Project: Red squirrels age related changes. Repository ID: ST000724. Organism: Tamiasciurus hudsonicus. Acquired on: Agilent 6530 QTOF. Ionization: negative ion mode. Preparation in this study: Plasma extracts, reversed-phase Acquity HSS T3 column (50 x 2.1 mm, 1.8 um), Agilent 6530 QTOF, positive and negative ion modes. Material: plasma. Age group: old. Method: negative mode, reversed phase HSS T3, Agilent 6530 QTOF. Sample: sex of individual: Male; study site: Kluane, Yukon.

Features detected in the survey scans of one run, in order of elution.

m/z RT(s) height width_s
288.120 75 6.5e3 5
310.101 75 2.2e3 5
386.085 75 2.2e3 6
255.822 75 1.7e3 11
115.002 76 4.9e3 5
158.081 77 2.1e3 7
270.975 77 6.8e3 6
130.050 77 5.6e3 7
118.942 77 3.7e3 6
187.003 77 3.6e3 8
219.015 77 2.4e3 5
263.037 77 2.0e3 7
155.014 77 1.7e3 5
257.819 77 1.7e3 13
248.992 78 5.0e3 13
125.021 78 3.1e3 6
160.061 78 2.6e3 6
57.035 78 1.5e3 4
395.093 78 3.4e3 6
202.050 78 2.0e3 6
354.080 78 1.6e3 6
419.107 78 1.6e3 7
129.021 79 1.8e3 8
169.046 79 1.5e3 6
111.018 79 2.1e3 8
360.128 80 3.1e3 6
236.968 80 3.0e3 5
357.975 80 1.7e3 8
503.070 80 1.5e3 5
216.042 80 6.0e3 5
306.054 80 5.1e3 5
240.022 80 3.0e3 6
441.084 80 2.8e3 8
188.054 80 2.6e3 5
218.043 80 2.0e3 7
316.039 80 1.5e3 7
238.025 81 8.4e3 6
300.015 81 6.9e3 6
73.030 81 3.2e3 6
470.129 81 2.4e3 5
174.975 81 2.3e3 5
320.072 81 2.1e3 4
185.007 81 1.5e3 3
175.021 81 2.2e3 6
263.040 81 1.6e3 3
281.185 81 1.5e3 8
306.981 82 2.9e3 5
379.091 82 2.5e3 8
328.961 82 2.5e3 4
136.991 82 9.1e3 5
230.995 82 3.2e3 5
341.030 83 9.7e3 6
333.091 83 5.0e3 6
324.074 83 2.4e3 5
260.027 83 2.3e3 5
311.049 83 2.1e3 5
611.145 84 9.1e3 5
511.143 84 3.6e3 5
633.126 84 2.9e3 4
260.024 84 2.6e3 5
374.156 84 1.5e3 4
199.071 84 1.5e3 9
357.086 84 1.5e3 4
239.000 85 1.9e3 5
160.998 85 9.5e3 13
222.989 85 8.5e3 8
572.279 85 3.1e3 4
297.057 85 1.6e3 12
139.015 86 2.9e3 11
324.082 86 2.0e3 3
393.102 86 6.9e3 12
147.028 86 5.2e3 5
228.052 87 2.9e3 7
145.058 87 2.6e3 10
255.822 87 2.5e3 6
195.810 88 3.2e3 23
379.083 88 1.7e3 7
216.909 88 2.9e3 8
142.051 88 2.6e3 5
257.818 88 2.1e3 7
202.073 88 2.1e3 9
199.804 88 2.0e3 24
197.807 89 3.4e3 24
145.059 90 5.6e3 5
164.836 90 4.7e3 26
181.038 90 1.7e3 4
204.087 91 1.9e3 7
130.050 91 4.7e3 7
290.931 91 4.3e3 13
292.926 91 3.7e3 14
383.112 91 2.0e3 6
254.951 91 1.6e3 4
283.102 92 5.3e3 12
255.960 92 4.9e3 11
133.049 92 3.6e3 7
256.116 92 7.2e3 8
389.186 92 4.0e3 6
257.957 92 2.8e3 11
231.047 92 2.0e3 4
324.097 92 2.0e3 3
